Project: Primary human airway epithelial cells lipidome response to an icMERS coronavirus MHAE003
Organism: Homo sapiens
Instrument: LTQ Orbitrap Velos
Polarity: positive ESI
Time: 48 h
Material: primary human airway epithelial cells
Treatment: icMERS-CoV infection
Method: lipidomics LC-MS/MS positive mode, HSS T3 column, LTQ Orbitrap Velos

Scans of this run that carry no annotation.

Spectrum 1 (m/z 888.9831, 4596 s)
m/z: 268.3000 272.2943 282.3153 296.3303 300.3256 310.3472 324.3618 328.3570 338.3773 352.3936 356.3882 801.5343 870.9720 888.9816
rel. int.: 8 28 9 27 103 13 22 98 18 35 148 7 39 1000

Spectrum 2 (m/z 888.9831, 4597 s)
m/z: 801.9755 829.1178 831.0624 871.1898 872.2059
rel. int.: 69 80 50 1000 506

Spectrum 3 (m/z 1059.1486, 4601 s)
m/z: 124.9996 131.8871 165.9901 184.0732 226.1962 355.8980 466.7849 575.2576 654.7620 1059.1592
rel. int.: 53 40 54 1000 47 41 53 42 45 104

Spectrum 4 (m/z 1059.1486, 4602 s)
m/z: 999.4768 1001.3289 1006.3712 1042.3334
rel. int.: 41 49 62 1000

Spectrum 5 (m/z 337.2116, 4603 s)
m/z: 123.0853 127.1341 179.1426 183.1889 211.2434 281.2988 291.3108 293.3368 295.3553 301.3172 319.3569
rel. int.: 105 41 86 78 45 70 117 72 172 106 1000

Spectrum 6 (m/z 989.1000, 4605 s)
m/z: 704.1426 845.8866 928.7534 929.9451 931.1669 932.1772 971.0282 972.2058 973.2079
rel. int.: 40 46 69 104 104 64 549 1000 84

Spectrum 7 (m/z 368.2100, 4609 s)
m/z: 208.2065 224.2442 241.2930 245.2826 252.8129 256.2166 268.3262 282.3395 292.3233 305.3347 307.6897 310.3738 311.2762 312.3661 315.3289 325.2380 332.4096 333.3532
rel. int.: 120 162 237 190 185 225 134 261 605 353 304 1000 466 157 141 201 426 448

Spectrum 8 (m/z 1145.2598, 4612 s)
m/z: 640.7336 776.9757 787.7365 865.1458 892.0458 892.8267 893.9222 969.8356 1057.5911 1085.6655 1098.9299 1100.5605 1101.5009 1109.3196 1110.9705 1127.4600 1128.0626 1145.2600
rel. int.: 33 35 36 53 34 54 59 36 53 66 34 48 40 46 56 231 43 1000

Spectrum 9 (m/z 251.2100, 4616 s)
m/z: 117.1517 133.1484 135.1807 138.1765 140.1010 141.1419 147.1637 149.1832 155.1730 177.2281 180.1811 181.1524 191.2360 192.1586 193.2377 195.2415 207.2654 209.1650
rel. int.: 158 356 96 367 164 58 76 111 118 170 769 132 1000 291 691 104 75 391

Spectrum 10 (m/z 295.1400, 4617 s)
m/z: 97.1264 151.1885 156.9890 192.2303 234.1723 239.1985 241.3028 251.1611 260.3170 279.2161
rel. int.: 218 331 137 158 248 1000 149 182 150 114

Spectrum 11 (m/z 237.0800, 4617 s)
m/z: 116.9680 195.0361 237.0830
rel. int.: 362 1000 120

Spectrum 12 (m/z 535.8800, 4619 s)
m/z: 149.0448 167.0553 221.0844 223.0629 239.0932 281.0508 299.0614 320.9189 341.0180 344.9759 358.8421 359.0277 415.0362 417.8568 476.7580 476.8697 503.1077
rel. int.: 365 98 80 88 52 548 1000 61 65 145 44 139 497 152 47 309 92

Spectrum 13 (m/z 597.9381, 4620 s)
m/z: 329.3903 341.3776 404.3847 436.3734 481.7422 509.7645 513.4388 537.4582 538.1766 539.4673 540.5016 552.4786 554.3904 561.5096 562.7715 579.7482 580.6680 581.6047
rel. int.: 95 105 102 99 122 128 140 335 438 470 194 137 98 105 140 1000 1000 521

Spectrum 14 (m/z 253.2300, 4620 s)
m/z: 153.1647 155.1841 156.1930 179.2131 195.2077 196.2506 196.8698 211.1585
rel. int.: 472 46 60 43 207 1000 147 206

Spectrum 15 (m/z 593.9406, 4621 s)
m/z: 420.0028 534.0704 535.4238 536.3552 575.7225 576.7987 577.6447 585.0013
rel. int.: 163 1000 87 94 358 521 142 45

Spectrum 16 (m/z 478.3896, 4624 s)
m/z: 337.4134 360.8659 393.4435 394.2396 415.4246 418.5110 419.2844 420.3063 421.1036 432.9405 434.4829 436.5018 440.3877 442.7021 443.5301 460.5241 461.5006 462.2925
rel. int.: 121 63 84 65 126 226 196 250 92 73 123 143 76 99 159 1000 528 99

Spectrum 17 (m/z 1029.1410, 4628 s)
m/z: 828.9392 908.1488 909.6458 911.7661 940.9626 943.7577 944.9772 968.9691 969.6436 970.2540 974.5026 982.0975 985.3740 986.7087 993.4559 997.3333 1011.1602 1012.3414
rel. int.: 121 76 169 85 74 75 90 228 103 245 119 101 200 93 102 92 960 1000

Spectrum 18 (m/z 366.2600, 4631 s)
m/z: 95.0855 109.1008 122.9682 123.1168 128.1088 146.9584 149.1333 154.1205 195.8163 226.2372 252.1098 268.3025 313.9016 320.2927 326.0977 330.2061 348.2186 348.3260
rel. int.: 565 528 285 495 431 362 362 1000 278 305 323 585 288 449 336 568 349 356

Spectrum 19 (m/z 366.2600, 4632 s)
m/z: 109.1335 142.0848 157.1826 165.1416 194.2437 251.1549 267.2763 278.3170 280.3432 303.2943 304.3091 306.3090 307.0862 308.3815 309.2793 324.2249 348.3101 349.4089
rel. int.: 57 66 42 54 43 44 42 50 57 40 42 276 44 109 100 166 1000 382

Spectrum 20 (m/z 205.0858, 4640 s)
m/z: 95.1183 131.0468 163.0639
rel. int.: 73 125 1000

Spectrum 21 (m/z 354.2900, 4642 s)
m/z: 175.1193 175.8130 267.2459 337.4193
rel. int.: 1000 148 82 582

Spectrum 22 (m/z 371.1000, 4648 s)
m/z: 116.9679 195.0358 268.9496 310.9969 329.0069 352.3934 353.0428
rel. int.: 140 1000 57 77 105 89 47

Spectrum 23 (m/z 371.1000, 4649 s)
m/z: 329.3162 355.2176 356.0963
rel. int.: 69 1000 63

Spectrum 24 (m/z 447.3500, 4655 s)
m/z: 141.1787 149.0803 289.1841 307.3221 387.3672 388.4097 389.3742 429.4912 430.3351 431.2653 432.1465
rel. int.: 682 71 965 312 49 49 69 272 132 1000 43

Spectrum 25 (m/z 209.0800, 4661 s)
m/z: 135.1337 149.1006 152.1282 167.1388 167.9577 191.1282 192.1956
rel. int.: 42 905 353 447 44 1000 106

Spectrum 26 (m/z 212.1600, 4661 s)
m/z: 150.1409 151.0987 153.1682 154.1727 156.0858 169.1830 170.2007 170.9478 184.0782
rel. int.: 54 49 750 1000 156 56 223 48 116

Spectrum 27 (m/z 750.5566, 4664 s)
m/z: 164.0537 390.4718 412.4891 459.5165 587.8485 609.7843 626.8264 627.8105 648.2445 665.6101 690.8928 691.7528 705.8533 707.7296 708.7061 732.2595 732.9686 733.7656
rel. int.: 52 94 139 66 62 78 118 50 55 76 115 69 58 1000 41 129 298 214

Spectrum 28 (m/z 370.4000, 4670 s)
m/z: 97.0142 186.8524 235.2511 285.3161 286.1522 293.3363 295.2447 311.3387 312.3120 313.2814 324.3872 327.3377 329.2223 334.4026 338.0205 351.9242 353.4156 355.3640
rel. int.: 76 44 74 105 90 45 154 107 192 97 94 110 541 114 45 78 1000 106

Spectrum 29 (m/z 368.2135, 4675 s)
m/z: 132.1363 350.3900 351.3757
rel. int.: 1000 147 92

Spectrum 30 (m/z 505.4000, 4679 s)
m/z: 108.0444 109.1008 119.1130 137.1333 149.0437 174.1276 206.9942 237.0439 268.8788 343.1327 404.4312 444.5065 468.0420 475.8801
rel. int.: 1000 558 364 487 356 781 325 362 337 555 399 356 366 343

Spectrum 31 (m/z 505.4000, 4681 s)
m/z: 283.3008 337.3771 343.0929 384.3617 388.3445 419.8942 421.0209 431.3867 442.4609 445.5410 447.2700 448.3326 449.5029 462.4508 463.3397 477.7232 488.5911 496.9479
rel. int.: 222 126 137 156 140 200 225 123 188 707 1000 194 208 142 156 134 543 581

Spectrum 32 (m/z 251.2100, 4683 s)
m/z: 117.1537 137.0754 152.1448 175.1973 178.1743 179.2069 191.2118 234.2740
rel. int.: 146 177 221 214 136 852 751 1000

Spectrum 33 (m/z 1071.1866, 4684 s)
m/z: 593.4792 747.0222 758.8763 783.2952 787.8888 851.6647 907.1622 941.3129 954.9625 957.3684 968.1855 986.5929 1011.0502 1012.1689 1028.2909 1053.2881 1054.2272 1055.0293
rel. int.: 58 106 77 72 72 57 107 71 63 59 61 172 147 83 78 617 1000 89

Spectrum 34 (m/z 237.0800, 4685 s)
m/z: 116.9679 134.9785 195.0359 237.0829
rel. int.: 350 43 1000 113

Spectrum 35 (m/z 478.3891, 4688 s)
m/z: 335.3727 381.4427 391.4104 393.3120 394.2593 401.2930 406.4130 418.2783 419.2893 420.3569 421.3918 432.8351 434.5282 442.2875 443.3947 446.4827 461.4844 469.6507
rel. int.: 93 107 150 257 141 134 93 613 264 449 112 169 91 291 237 89 1000 170

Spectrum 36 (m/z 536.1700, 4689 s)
m/z: 149.0448 167.0551 221.0841 223.0633 239.0948 281.0509 299.0615 320.9185 341.0177 344.9759 359.0282 415.0361 417.8563 451.8624 476.8697 503.1069
rel. int.: 366 139 94 86 66 543 1000 54 57 102 151 531 153 52 396 103

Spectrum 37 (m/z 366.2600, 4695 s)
m/z: 154.1751 168.0874 233.9947 281.6893 294.3668 306.3288 307.3320 308.2777 309.2144 321.3975 322.3437 324.1603 331.3611 336.1197 340.0489 347.7514 348.4050 349.3706
rel. int.: 196 87 62 69 84 164 62 208 67 67 66 157 141 83 58 103 1000 406

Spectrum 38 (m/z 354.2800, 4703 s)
m/z: 103.1241 175.1633 267.1050 337.3394
rel. int.: 1000 572 54 284

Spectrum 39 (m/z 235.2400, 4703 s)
m/z: 113.1492 138.1576 151.1573 176.1403 193.0358 193.8899
rel. int.: 42 1000 43 131 910 77

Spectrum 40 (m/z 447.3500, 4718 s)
m/z: 141.1599 149.1315 235.2500 289.1949 307.3385 343.1555 389.4250 411.4227 431.3316
rel. int.: 692 97 75 973 303 67 109 43 1000

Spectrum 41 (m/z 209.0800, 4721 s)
m/z: 149.1255 152.8143 163.1035 192.2081
rel. int.: 1000 60 56 163

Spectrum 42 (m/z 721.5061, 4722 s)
m/z: 184.2081 466.1115 573.8160 578.7779 580.8669 595.6936 597.8087 621.7834 623.7133 637.3951 661.8390 662.8315 663.6694 685.7798 686.8773 702.9211 703.8562 704.9437
rel. int.: 587 123 93 94 158 254 152 98 162 133 293 197 116 110 98 391 1000 224

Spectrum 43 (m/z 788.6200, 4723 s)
m/z: 184.1530 506.5329 552.8196 603.8353 703.7067 725.7146 728.9951 730.6561 752.6903 770.2366 771.0367 772.0399
rel. int.: 1000 42 473 415 69 42 79 60 73 150 187 144

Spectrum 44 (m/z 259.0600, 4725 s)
m/z: 113.0946 129.0479 157.1141 162.1284 163.0420 177.1461 181.1347 185.1288 186.0237 201.1707 212.2067 214.2392 224.2463 229.2477 231.2940 241.2758 242.2783
rel. int.: 40 94 47 1000 137 44 57 802 54 100 44 90 87 333 154 943 207

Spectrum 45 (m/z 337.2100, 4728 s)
m/z: 179.1977 238.2858 277.3253 279.3341 291.3326 295.2743 309.3824 319.3553 320.3400
rel. int.: 99 93 300 224 160 107 64 1000 214

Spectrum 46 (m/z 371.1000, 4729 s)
m/z: 116.9679 195.0360 268.9492 285.0096 310.9967 329.0075 352.3934 355.0694
rel. int.: 124 1000 69 84 69 111 95 100

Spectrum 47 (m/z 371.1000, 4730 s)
m/z: 259.3010 329.0485 353.4033 355.1654 355.7718
rel. int.: 54 68 114 1000 62

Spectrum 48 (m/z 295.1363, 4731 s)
m/z: 180.2273 220.2040 235.2677 250.2267 267.3289 277.3336
rel. int.: 472 103 137 51 76 1000

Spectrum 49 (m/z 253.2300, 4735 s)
m/z: 111.1444 156.1730 157.0867 169.0754 193.2438 197.0112 197.8145 211.1701 211.7782 227.1278
rel. int.: 56 336 60 104 520 562 47 1000 124 45

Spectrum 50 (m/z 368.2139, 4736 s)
m/z: 132.1297 350.4202 351.3766
rel. int.: 1000 223 104

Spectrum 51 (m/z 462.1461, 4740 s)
m/z: 444.5428 445.2816
rel. int.: 165 1000

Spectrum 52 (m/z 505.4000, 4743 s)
m/z: 237.2225 281.1965 283.2670 337.3929 370.7052 417.4120 420.3448 421.1540 445.5131 446.4051 447.4040 459.7009 461.4725 463.4128 469.8643 487.5724 488.5931 497.1142
rel. int.: 53 54 72 55 77 65 110 108 305 85 192 115 120 103 168 1000 334 260

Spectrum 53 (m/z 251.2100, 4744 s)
m/z: 124.1549 133.1219 139.1547 154.1631 175.0708 179.2318 180.2305 191.2036 193.1696 194.2103 233.2919 234.2694
rel. int.: 176 54 152 1000 56 204 85 158 111 379 404 248

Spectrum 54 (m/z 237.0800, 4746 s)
m/z: 116.9680 195.0361 237.0830
rel. int.: 365 1000 117

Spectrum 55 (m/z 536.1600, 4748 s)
m/z: 149.0449 167.0554 221.0844 223.0637 239.0947 281.0511 299.0617 320.9202 341.0175 344.9767 359.0287 415.0364 417.8571 451.8639 476.8701 503.1072
rel. int.: 409 146 90 89 56 525 1000 63 64 118 161 515 173 45 366 97

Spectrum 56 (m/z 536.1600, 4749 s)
m/z: 281.1830 503.3062 517.7410 519.2803
rel. int.: 217 353 53 1000

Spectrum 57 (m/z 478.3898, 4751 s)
m/z: 393.3036 394.0928 415.0386 415.7489 418.4559 419.4264 420.3187 421.5178 433.3454 435.5123 436.4589 437.5323 442.3457 443.4328 459.5294 460.5428 461.5571 469.6781
rel. int.: 247 154 83 74 197 108 363 127 273 91 111 70 131 99 197 1000 941 69

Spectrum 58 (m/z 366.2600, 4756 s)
m/z: 154.1458 178.9079 225.2596 252.2301 266.2520 279.3324 281.2997 282.3239 283.3462 306.3763 307.2978 308.3606 309.2095 321.3232 322.3410 323.3645 348.3063 349.3890
rel. int.: 281 66 71 68 66 122 66 93 85 506 104 166 193 61 91 63 1000 880

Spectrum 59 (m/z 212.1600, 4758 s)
m/z: 126.1466 137.1472 139.1560 141.0351 150.0717 156.1090 168.2068 193.1425 197.2153
rel. int.: 1000 116 948 361 53 223 109 94 64

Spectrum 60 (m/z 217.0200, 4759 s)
m/z: 105.0711 151.0615 155.1920 158.1396 159.1137 170.9123 176.1121 177.0866 181.1365 188.9837 190.1061
rel. int.: 60 184 749 1000 149 252 497 129 113 162 127

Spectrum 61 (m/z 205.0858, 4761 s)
m/z: 99.1342 161.0373 163.1643 164.1297 165.0196 177.1970 188.1938
rel. int.: 61 46 1000 121 208 53 274

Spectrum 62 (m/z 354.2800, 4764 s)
m/z: 103.1237 175.1522 267.1949 337.3984
rel. int.: 1000 601 44 293

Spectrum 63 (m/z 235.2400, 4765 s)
m/z: 136.9443 138.1547 138.8337 150.0937 176.1533 177.2073 179.1213 189.2263 191.2097 193.1408 194.0223 218.1199 218.7748 220.2808
rel. int.: 48 1000 194 46 141 80 154 63 68 787 60 253 46 69

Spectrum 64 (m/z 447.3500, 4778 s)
m/z: 99.1176 141.1673 149.0383 289.2725 307.3079 363.3207 387.3343 428.9467 431.2719
rel. int.: 183 788 72 851 275 46 73 53 1000

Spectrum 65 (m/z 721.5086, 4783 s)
m/z: 184.1808 551.6949 580.7549 595.5104 596.7343 597.7942 636.7008 659.9906 661.8390 662.7028 663.8438 675.8632 677.5439 686.8229 691.4099 702.9580 703.9022 704.8253
rel. int.: 440 166 141 347 177 227 227 141 352 201 383 140 148 170 149 742 1000 422

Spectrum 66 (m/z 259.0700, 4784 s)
m/z: 90.0810 96.1054 129.1662 159.8396 161.1227 162.1894 185.1490 185.8148 200.2471 201.1873 214.2392 218.0757 229.0553 242.2856
rel. int.: 53 56 41 73 43 1000 528 49 121 64 62 55 99 204

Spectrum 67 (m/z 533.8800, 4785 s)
m/z: 371.3818 416.0846 433.4893 448.4801 449.3715 473.4369 474.2381 475.2077 489.3788 490.3173 491.4339 499.0216 505.7343 515.5479 516.6064 517.5955 524.3281 525.8173
rel. int.: 92 149 69 72 157 336 353 466 103 72 126 148 81 1000 875 211 83 73

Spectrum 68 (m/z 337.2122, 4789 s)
m/z: 74.8994 135.1795 140.9694 149.1960 153.8303 162.1962 175.1956 195.0887 208.2611 247.2734 253.1787 262.2449 275.3237 277.2908 278.1236 279.3422 281.2704 294.2483
rel. int.: 90 79 86 79 94 85 254 100 106 112 85 79 102 1000 127 338 166 174

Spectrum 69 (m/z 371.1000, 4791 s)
m/z: 116.9680 195.0360 268.9509 285.0097 310.9965 329.0081 352.3928 355.0696
rel. int.: 112 1000 60 140 107 83 94 120

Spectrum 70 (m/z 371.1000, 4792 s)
m/z: 259.2433 329.1378 353.3642 355.1673
rel. int.: 61 53 107 1000

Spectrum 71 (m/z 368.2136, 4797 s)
m/z: 123.1332 159.2000 237.2787 283.2810 284.2858 296.3490 308.2358 321.6611 325.3050 327.1603 333.4124 350.4205 351.2976 359.8532
rel. int.: 58 72 44 160 61 61 190 43 80 48 111 1000 534 51

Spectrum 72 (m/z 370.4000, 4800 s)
m/z: 128.1526 195.1429 227.2119 282.2501 283.3151 285.2858 286.1634 295.1317 310.3509 311.2523 312.2858 313.3323 326.1588 328.2307 329.2526 334.3842 353.3282 355.2214
rel. int.: 102 117 154 135 70 269 95 93 437 99 230 81 186 334 510 72 1000 121

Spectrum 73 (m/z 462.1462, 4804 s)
m/z: 443.5301 445.3122
rel. int.: 54 1000

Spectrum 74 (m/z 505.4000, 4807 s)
m/z: 283.2830 343.3640 401.3152 416.0841 419.0951 420.3598 421.1620 445.3983 446.5258 447.4481 459.5504 461.5102 462.4326 463.5406 487.0251 487.7360 488.7129 497.3424
rel. int.: 90 44 40 46 49 54 46 320 80 156 67 90 51 107 111 1000 110 187
